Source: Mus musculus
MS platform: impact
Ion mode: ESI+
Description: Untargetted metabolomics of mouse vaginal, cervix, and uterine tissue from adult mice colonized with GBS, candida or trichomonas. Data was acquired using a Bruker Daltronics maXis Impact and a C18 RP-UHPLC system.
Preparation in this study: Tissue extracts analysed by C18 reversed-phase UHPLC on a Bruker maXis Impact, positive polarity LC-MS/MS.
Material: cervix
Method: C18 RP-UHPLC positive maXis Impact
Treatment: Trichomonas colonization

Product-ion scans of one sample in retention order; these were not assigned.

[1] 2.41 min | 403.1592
202.1096:14 329.8960:6 332.8948:6 364.8706:6 382.8914:6 403.1577:100

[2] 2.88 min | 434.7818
84.0799:6 102.0923:29 103.0963:5 123.1165:24 128.1065:6 145.0492:24 166.1626:4 184.1687:3 202.1091:100 203.1114:13 228.1243:6 284.1874:15 335.2249:3 368.8696:4 378.8772:5 385.2713:5 386.2805:3 402.2117:5 434.7825:10

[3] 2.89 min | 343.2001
81.0707:7 84.0812:4 99.0448:5 102.0915:11 123.1188:24 145.0502:36 162.0780:4 202.1083:100 203.1115:17 228.1221:5 243.1465:8 302.9140:3 324.2176:5 331.2179:6 341.2379:4

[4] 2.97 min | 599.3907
102.0908:59 123.1161:21 184.1720:9 202.1091:15 216.1250:43 242.1411:5 298.2007:24 385.2702:34 386.2812:5 416.2251:8 427.8375:6 599.3884:100

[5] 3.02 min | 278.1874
99.0442:9 102.0907:4 123.1165:11 134.9459:5 145.0502:11 152.9581:3 170.9630:6 171.1267:4 194.9486:3 198.9329:7 202.1096:22 216.1257:8 216.9406:13 230.9335:4 234.9526:100 235.9499:10 236.9509:19 252.9637:31 253.9597:3 254.9579:4 257.9772:4 258.1741:5

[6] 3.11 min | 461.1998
145.0493:4 216.1221:4 368.8838:3 428.8362:4 446.8600:5 459.1821:32 461.2005:100

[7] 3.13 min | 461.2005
102.0916:5 123.1157:5 459.1854:27 461.2007:100

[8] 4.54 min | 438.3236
123.1172:7 195.1388:13 202.1083:5 281.1784:5 298.2024:65 299.2051:11 336.8918:3 338.1740:3 338.2341:100 339.2373:32 340.2356:4 357.8720:4 368.8906:3 378.8722:5 438.3234:68

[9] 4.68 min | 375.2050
134.0580:4 135.0645:8 202.1113:7 312.9112:7 340.8884:4 354.8877:6 373.1897:14 375.2058:100

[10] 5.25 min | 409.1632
232.9353:8 292.9091:4 310.9184:11 328.9273:7 334.8632:7 350.8699:4 352.8746:16 368.8881:17 370.8819:34 371.8736:6 388.8914:15 409.1633:100

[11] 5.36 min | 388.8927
229.1120:100 230.1137:61 292.9064:60 310.9185:70 359.8686:95 368.8913:72 370.8822:98 386.1253:95

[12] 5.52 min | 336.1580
123.1185:20 124.1139:79 125.1160:7 136.0530:100 137.0528:7 138.0500:40 162.0674:7 290.8990:14 292.9034:6 308.9078:11 309.9089:5 310.9205:8 312.9185:9 330.9245:6 331.2113:7
